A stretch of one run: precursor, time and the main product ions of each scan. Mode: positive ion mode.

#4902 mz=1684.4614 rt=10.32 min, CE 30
854.7283;10000,
853.7250;9883,
880.7432;2668,
879.7403;2534,
827.7114;947,
828.7141;931,
597.4798;534,
81.0700;523,
598.4875;477,
95.0856;467,
575.5059;417,
571.4666;366,
94.8541;358,
94.9655;333

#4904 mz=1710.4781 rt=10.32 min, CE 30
880.7437;10000,
879.7409;9688,
854.7286;7183,
853.7257;7065,
905.7486;696,
597.4794;695,
95.0854;626,
81.0697;502,
575.4975;456,
304.2283;441,
97.7451;344,
304.1873;297,
599.4969;272,
83.0853;236

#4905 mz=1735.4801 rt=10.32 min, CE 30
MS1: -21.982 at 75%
930.7571;10000,
929.7556;8765,
903.7406;7261,
904.7435;5938,
304.1928;1958,
854.7225;1609,
853.7219;1287,
713.6091;1196,
828.7085;1175,
136.3734;824,
180.8525;757,
256.2918;719,
147.6386;718,
313.0847;692

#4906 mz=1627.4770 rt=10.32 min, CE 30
304.2268;10000,
304.1866;5449,
713.9390;4014,
590.2980;2773,
561.7672;2671,
250.9090;2666,
253.6880;2656,
549.4825;2646,
411.1127;2500,
127.3550;2460,
525.2239;2415,
70.9401;2372,
141.5393;2338,
248.0383;2247

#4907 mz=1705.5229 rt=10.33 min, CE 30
575.5024;10000,
576.5045;4070,
304.2076;4021,
601.5164;3840,
81.0697;3770,
95.0854;3701,
577.5157;3582,
578.5175;2915,
549.4880;2788,
109.1014;2556,
83.0853;2384,
551.5016;1206,
603.5456;1007,
360.0237;828

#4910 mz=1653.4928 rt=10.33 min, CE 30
304.2121;10000,
549.4860;3591,
575.5031;2922,
713.9218;2869,
576.5078;2820,
551.5015;2091,
550.4868;2085,
95.0859;2003,
110.0022;1493

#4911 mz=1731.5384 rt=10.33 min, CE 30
601.5176;10000,
575.5034;8633,
577.5140;6406,
95.0855;6367,
304.2180;4875,
81.0698;4631,
576.5059;4275,
578.5266;2260,
602.5178;2108,
83.0852;1891,
109.1010;1879,
97.1009;1819,
710.9110;1482,
603.5363;1306

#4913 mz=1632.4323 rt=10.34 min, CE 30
827.7104;10000,
828.7095;9116,
304.2203;6299,
853.7490;1956,
854.7141;1636,
304.1837;1560,
855.4043;1516,
156.5709;1482,
82.6352;1459,
103.7493;1376,
462.8056;1337,
161.6224;1315,
634.7798;1293,
540.9220;1234

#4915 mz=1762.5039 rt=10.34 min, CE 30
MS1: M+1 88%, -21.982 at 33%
905.7562;10000,
879.7442;8120,
930.7609;2910,
304.2112;1912,
929.7458;1664,
931.7565;1597,
623.4995;1417,
854.7341;997,
81.0698;510,
601.5193;438,
713.9847;412,
904.7399;402,
853.7209;374,
603.5378;363

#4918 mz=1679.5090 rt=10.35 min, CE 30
575.5034;10000,
576.5049;5527,
551.5054;4880,
577.5176;3760,
95.0856;3740,
549.4894;3562,
81.0701;3433,
552.5039;2426,
71.0855;2402,
109.1011;2361,
304.2191;2043,
578.5227;1820,
83.0855;1790,
550.4898;1555

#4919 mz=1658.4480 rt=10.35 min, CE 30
854.7267;10000,
853.7268;8706,
827.7152;4836,
828.7134;3689,
304.2279;1169,
304.1879;965,
713.9478;620,
95.0856;577,
598.4862;553,
81.0702;412,
269.5122;406,
597.4758;377,
571.4710;366,
93.8463;365

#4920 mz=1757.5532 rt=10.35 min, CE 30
601.5184;10000,
602.5220;6733,
304.2073;3633,
575.5028;3455,
603.5328;3408,
81.0700;2783,
95.0858;2581,
577.5197;2384,
576.4963;2139,
604.5339;1310,
578.5189;1053,
265.2521;940,
710.9828;793,
175.2452;717

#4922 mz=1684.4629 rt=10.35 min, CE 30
854.7281;10000,
853.7258;9409,
880.7450;3030,
879.7399;2861,
828.7097;1039,
597.4854;975,
827.7136;879,
304.2104;690,
575.4999;599,
81.0699;593,
598.4872;575,
95.0854;485,
71.0856;406,
576.5003;402

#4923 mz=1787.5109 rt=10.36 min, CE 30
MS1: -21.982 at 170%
930.7582;10000,
929.7569;8955,
304.2111;5518,
956.7677;4636,
880.7335;2098,
955.7657;1678,
879.7367;1458,
710.9059;1357,
503.2427;1160,
88.1060;1158,
511.6747;1066,
155.4257;1039,
77.5059;1019,
113.7201;999

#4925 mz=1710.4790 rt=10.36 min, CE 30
880.7443;10000,
879.7410;9893,
853.7255;7334,
854.7288;6855,
95.0856;1042,
597.4846;854,
81.0699;765,
575.5021;573,
906.7645;567,
83.0856;527,
905.7556;450,
109.1013;405,
71.0855;402,
97.7446;370

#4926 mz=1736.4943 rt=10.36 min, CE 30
879.7413;10000,
880.7441;9639,
906.7594;2866,
905.7570;2639,
854.7281;1665,
853.7262;1613,
623.5016;976,
597.4853;829,
81.0699;719,
95.0856;707,
575.5045;692,
599.5031;551,
577.5200;522,
624.5051;512

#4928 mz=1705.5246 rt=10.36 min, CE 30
575.5029;10000,
576.5060;5732,
577.5186;5610,
601.5181;4038,
551.5036;3066,
578.5213;3064,
95.0856;2283,
81.0699;2223,
602.5223;2191,
109.1013;1593,
83.0855;1339,
549.4869;1254,
71.0858;1216,
552.5067;1163

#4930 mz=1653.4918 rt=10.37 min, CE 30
304.2216;10000,
710.9457;2986,
551.4977;2725,
415.6785;2137,
155.3324;1917,
186.8905;1880

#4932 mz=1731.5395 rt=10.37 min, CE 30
601.5181;10000,
575.5040;9390,
577.5194;7280,
81.0699;5127,
95.0856;4900,
576.5045;3926,
602.5215;3906,
578.5222;3728,
83.0856;2693,
603.5341;2615,
109.1014;2155,
121.1012;2065,
97.1011;1686,
135.1167;1543

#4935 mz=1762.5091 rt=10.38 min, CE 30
906.7593;10000,
905.7565;9702,
879.7411;8335,
880.7437;7383,
623.4998;1729,
81.0699;1039,
95.0857;1027,
601.5176;822,
624.5046;728,
625.5168;687,
597.4890;603,
83.0856;543,
304.2084;481,
599.4977;468

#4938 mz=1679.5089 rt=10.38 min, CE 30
575.5073;10000,
576.5102;6968,
551.5026;4583,
304.2265;4443,
577.5216;3777,
549.4809;3047,
552.5062;2255,
95.0855;1910,
83.0859;1592,
81.0697;1492,
714.0288;1481,
71.0857;1431,
239.2366;1215,
601.5214;1141

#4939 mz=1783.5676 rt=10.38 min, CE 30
601.5201;10000,
602.5162;5283,
603.5349;4690,
304.2059;3411,
81.0698;2598,
604.5341;1534,
109.1011;1255,
135.1162;825,
70.2272;766,
1626.8752;724,
112.8991;718,
344.5406;702,
101.4819;667

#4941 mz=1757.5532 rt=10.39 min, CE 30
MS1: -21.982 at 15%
601.5189;10000,
602.5221;5181,
603.5341;4250,
81.0699;3638,
575.5012;3459,
95.0854;3196,
577.5201;3000,
576.5059;1967,
604.5408;1815,
83.0854;1719,
578.5220;1682,
109.1013;1421,
121.1011;1174,
97.1012;1154

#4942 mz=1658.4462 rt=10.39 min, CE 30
853.7144;10000,
854.7283;8496,
304.2219;8408,
828.7132;3984,
827.7145;3308,
710.9541;2979,
783.7720;2820,
168.9934;2637,
241.3273;2598,
406.1799;2440,
309.3417;2365,
648.9741;2330,
211.2504;2306,
111.3942;2289

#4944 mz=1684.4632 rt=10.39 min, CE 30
854.7299;10000,
853.7266;8843,
880.7480;2405,
879.7370;2130,
304.2095;1744,
827.6989;1081,
597.4845;905,
575.4999;554,
95.0855;513,
828.7126;437,
81.0697;388,
551.5013;382,
854.5582;345,
249.8165;329

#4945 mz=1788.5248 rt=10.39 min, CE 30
905.7564;10000,
906.7593;9321,
931.7656;1168,
623.5044;1058,
932.7828;1039,
879.7323;701,
304.2128;617,
624.5044;538,
601.5162;529,
880.7330;507,
81.0699;262,
100.6356;260,
625.5156;250,
100.7472;247

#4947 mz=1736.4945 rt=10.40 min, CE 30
879.7412;10000,
880.7437;9834,
906.7596;2817,
905.7569;2673,
853.7239;1764,
854.7285;1667,
623.4996;637,
95.0855;624,
81.0699;597,
597.4832;591,
599.5024;493,
575.5034;453,
601.5215;388,
577.5192;366

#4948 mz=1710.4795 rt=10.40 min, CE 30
880.7440;10000,
879.7414;9185,
853.7250;7104,
854.7291;6777,
597.4847;978,
95.0855;841,
81.0700;724,
575.5059;708,
906.7590;629,
905.7498;511,
598.4860;407,
109.1013;402,
599.5031;394,
97.8566;353

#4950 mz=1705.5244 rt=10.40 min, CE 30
575.5043;10000,
576.5071;6235,
577.5175;6030,
601.5186;4927,
551.5010;4065,
578.5221;3682,
95.0857;3511,
81.0699;2957,
304.2285;1945,
83.0857;1364,
109.1012;1263,
602.5184;1144,
552.5126;982,
1533.6383;890

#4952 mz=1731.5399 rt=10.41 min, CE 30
601.5187;10000,
575.5027;8701,
577.5208;6943,
576.5060;5396,
602.5261;5225,
578.5227;3328,
603.5372;3218,
81.0700;3010,
95.0855;2869,
304.2135;2749,
83.0854;2139,
109.1008;1932,
604.5342;1871,
263.2370;962

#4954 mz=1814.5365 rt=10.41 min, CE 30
931.7717;10000,
905.7646;9126,
304.1931;2659,
304.2326;1770,
710.8984;1670,
957.7755;1317,
956.7717;1274,
223.1787;1227,
1571.7739;1174,
816.2308;1060,
948.6334;1044,
217.5971;981,
559.9567;970

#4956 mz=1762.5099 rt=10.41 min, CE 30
906.7594;10000,
905.7560;9873,
879.7402;8296,
880.7433;7900,
623.5004;1028,
81.0700;640,
601.5184;609,
95.0854;556,
624.5031;526,
602.5164;446,
625.5167;417,
599.4977;401,
100.7466;376,
597.4823;369

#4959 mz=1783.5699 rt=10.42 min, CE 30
601.5192;10000,
603.5339;5625,
304.2096;4692,
602.5236;4541,
81.0701;4128,
95.0856;3103,
604.5347;1641,
97.1015;1172,
710.9526;1104,
644.2711;1055,
525.4315;947,
1493.1820;898,
173.2876;865,
192.4951;864

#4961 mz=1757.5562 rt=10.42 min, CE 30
601.5200;10000,
95.0855;4731,
577.5165;4583,
602.5184;4524,
603.5321;4023,
304.2187;3599,
575.5015;3425,
81.0699;3022,
604.5376;2598,
109.1012;1646,
576.5029;1274,
93.0699;1151,
121.1000;1099,
123.1168;1018

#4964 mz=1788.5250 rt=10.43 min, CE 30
905.7563;10000,
906.7599;9355,
931.7717;1515,
932.7775;1313,
879.7419;1148,
880.7462;883,
623.5010;576,
601.5154;466,
95.0857;395,
81.0701;377,
100.6352;369,
100.7466;369,
624.5038;332,
304.2034;313

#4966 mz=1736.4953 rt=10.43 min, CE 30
879.7415;10000,
880.7437;9165,
905.7584;3367,
906.7617;3208,
854.7244;1688,
853.7333;1586,
304.2140;1151,
597.4822;539,
81.0697;503,
623.4958;464,
95.0855;441,
601.5162;377,
880.5611;340,
624.5027;336

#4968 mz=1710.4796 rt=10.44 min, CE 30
879.7405;10000,
880.7496;6079,
853.7205;3953,
854.7268;3733,
304.1896;2908,
304.2325;1837,
905.7548;1764,
906.7511;1763,
1243.7792;923,
1009.6599;865,
897.3830;847,
484.6634;809,
204.0639;773

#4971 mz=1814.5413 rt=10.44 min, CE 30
932.7749;10000,
931.7717;9512,
905.7563;9487,
906.7634;6494,
304.2197;1854,
81.0698;787,
649.5128;787,
95.0856;771,
432.7665;486,
896.7097;463,
603.5248;380,
93.0695;359,
78.9619;305

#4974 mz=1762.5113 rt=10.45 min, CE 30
906.7589;10000,
905.7564;9824,
880.7435;8423,
879.7407;7930,
623.4981;1215,
931.7652;1060,
932.7642;1046,
304.1912;453,
304.2273;390,
81.0700;329,
599.4967;321,
601.5174;315,
95.0853;299,
97.8566;286

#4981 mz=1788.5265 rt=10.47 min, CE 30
905.7561;10000,
906.7606;9761,
932.7745;2722,
931.7733;2494,
879.7424;2130,
880.7437;1432,
95.0854;927,
304.2165;722,
81.0698;703,
649.5162;551,
623.4998;303,
109.1007;298,
599.5023;296,
601.5194;272

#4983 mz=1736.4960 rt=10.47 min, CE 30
880.7429;10000,
879.7416;9976,
906.7557;5317,
905.7580;5137,
854.7242;2910,
853.7241;2712,
304.1974;1250,
1292.0823;673,
931.7582;583,
180.1682;566,
95.0850;565,
637.9662;542,
1674.1150;540,
476.1122;533

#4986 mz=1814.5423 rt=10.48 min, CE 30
932.7750;10000,
931.7714;9834,
905.7576;7583,
906.7604;7461,
649.5175;926,
957.7869;480,
95.0857;460,
304.1937;456,
81.0702;450,
625.5159;425,
103.6381;350,
93.0699;333,
906.0696;320,
83.0856;307

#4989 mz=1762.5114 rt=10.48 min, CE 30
905.7551;10000,
906.7610;8867,
879.7386;8105,
880.7468;6831,
932.7711;2006,
304.2163;1935,
931.7717;1903,
853.7205;463,
623.4965;461,
710.8665;421,
542.4257;415,
81.0700;411,
95.0858;406,
1156.0817;401

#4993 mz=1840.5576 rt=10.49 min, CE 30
931.7729;10000,
932.7724;8130,
304.2049;2432,
957.7847;2219,
906.7674;1188,
905.7488;1068,
958.7795;922,
114.2714;538,
196.5110;508,
116.1072;507,
142.4574;493,
101.3659;490,
81.5353;483,
137.4985;468

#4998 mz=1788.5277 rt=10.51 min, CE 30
906.7556;10000,
905.7576;9858,
931.7723;7534,
932.7746;5947,
879.7431;3838,
880.7474;3796,
304.2082;2168,
906.5699;655,
599.5050;600,
1490.2573;575,
82.0296;570,
780.5450;568,
573.4799;565,
623.5085;550

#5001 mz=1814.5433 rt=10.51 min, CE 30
931.7701;10000,
932.7772;9160,
905.7559;9131,
906.7573;6582,
304.2293;1229,
958.7787;875,
957.7885;566,
95.0855;513,
879.7509;504,
424.3938;496,
1564.3894;476,
1238.1858;463,
508.7564;462,
622.6769;429

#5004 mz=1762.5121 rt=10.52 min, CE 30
905.7583;10000,
906.7620;8760,
879.7351;5820,
304.1961;4897,
880.7412;4563,
932.7776;2974,
931.7684;2419,
407.6544;1710,
303.2235;1368,
115.6576;1361,
598.3782;1351,
710.9008;1267,
80.1343;1260,
189.3428;1235

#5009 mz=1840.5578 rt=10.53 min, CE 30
932.7755;10000,
931.7715;9302,
958.7899;2507,
957.7956;2192,
906.7537;1604,
905.7577;1467,
304.2007;988,
675.5339;403,
649.5198;326,
935.6874;257,
95.0854;253,
652.3359;249,
85.1014;231,
290.4268;228

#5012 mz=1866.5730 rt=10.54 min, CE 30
957.7886;10000,
958.7896;8574,
932.7729;7593,
931.7726;7280,
304.1893;834,
121.9438;507,
1348.2689;497,
255.9054;455,
207.3723;450,
304.0690;439,
96.6238;435,
331.8540;425

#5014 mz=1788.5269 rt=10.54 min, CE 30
905.7623;10000,
932.7731;9155,
906.7593;9126,
931.7731;7402,
880.7422;4480,
879.7343;3889,
304.2283;2430,
905.9516;1108,
304.1838;1019,
95.0859;661,
958.7856;588,
732.8632;579,
127.4229;565,
85.1005;539

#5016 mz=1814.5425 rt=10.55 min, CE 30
931.7742;10000,
932.7761;8691,
905.7563;7144,
906.7580;6274,
958.7930;3457,
957.7828;2715,
304.2028;1949,
880.7375;1237,
879.7437;1082,
713.9887;457,
95.0854;378,
1146.5011;327,
234.2049;323,
137.0711;296

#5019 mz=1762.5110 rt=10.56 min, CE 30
905.7587;10000,
906.7628;9580,
879.7323;8311,
880.7458;7803,
304.1943;2634,
623.4963;1309,
932.7821;1302,
710.9022;1064,
115.3536;914,
118.6784;914,
1206.1196;867,
1341.1802;818,
1201.8237;806,
350.0438;751

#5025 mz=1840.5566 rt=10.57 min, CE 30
932.7756;10000,
931.7736;9766,
957.7864;5684,
958.7863;5630,
906.7616;3523,
905.7544;2649,
304.2188;1785,
675.5310;566,
710.9141;493,
81.0699;466,
91.0243;416,
676.5377;414,
649.5267;396,
265.1340;381

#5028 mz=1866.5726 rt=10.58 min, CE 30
958.7856;10000,
957.7866;9043,
931.7759;8848,
932.7668;7700,
304.2179;4199,
676.5369;1041,
983.7919;917,
984.8097;798,
755.6372;779,
675.5342;717,
95.0856;716,
94.7207;696,
714.1016;677,
78.6441;670

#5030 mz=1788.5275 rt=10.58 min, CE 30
905.7554;10000,
906.7615;8481,
931.7701;6875,
932.7790;6260,
879.7448;4722,
880.7493;3547,
304.2188;2195,
649.5090;538,
623.5026;511,
1585.4857;473,
577.5208;461,
439.9458;456,
100.6358;422,
1277.6989;420

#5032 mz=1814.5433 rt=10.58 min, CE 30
931.7712;10000,
932.7748;9590,
906.7587;7002,
905.7543;6484,
958.7963;3367,
957.7899;2847,
304.2062;2097,
649.5135;1470,
880.7372;895,
879.7273;805,
1572.4426;594,
81.0695;443,
675.5294;441,
332.8607;405

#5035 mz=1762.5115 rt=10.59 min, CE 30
906.7599;10000,
905.7546;9224,
880.7439;8105,
879.7334;7612,
304.2034;3242,
932.7718;1074,
623.5040;831,
710.9431;826,
90.4184;701,
163.5455;687,
131.6426;681,
450.7412;673,
97.8563;663,
259.1323;660

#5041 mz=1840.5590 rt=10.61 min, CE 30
958.7926;10000,
931.7693;8950,
932.7710;8403,
957.7874;7261,
905.7565;5962,
906.7589;4568,
304.2219;2133,
1572.4148;924,
297.0656;756,
295.4906;720,
604.4825;672,
240.5862;671,
225.2863;659,
73.1126;616

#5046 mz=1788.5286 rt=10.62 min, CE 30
906.7620;10000,
905.7576;9438,
932.7664;2542,
931.7657;2104,
304.2242;2097,
879.7372;1743,
880.7429;1725,
649.5234;670,
599.4971;626,
906.5749;559,
713.8713;500,
1104.2200;475,
85.6838;457,
1314.7754;455

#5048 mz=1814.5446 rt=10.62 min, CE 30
931.7748;10000,
932.7769;9375,
905.7598;8105,
906.7559;7749,
304.2002;1981,
958.7863;1554,
95.0855;623,
649.5161;602,
650.5190;584,
710.8964;468,
116.1317;444,
107.7614;442,
1520.3098;432,
1171.6077;431

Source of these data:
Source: Homo sapiens
Instrument: Thermo Q Exactive HF hybrid Orbitrap
Sample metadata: treatment: fatty acid supplementation; genotype: HADHA knockout; material: iPSC-derived cardiomyocytes; method: reversed phase C18, positive mode; mass range: highmz; time: 6 days
Project: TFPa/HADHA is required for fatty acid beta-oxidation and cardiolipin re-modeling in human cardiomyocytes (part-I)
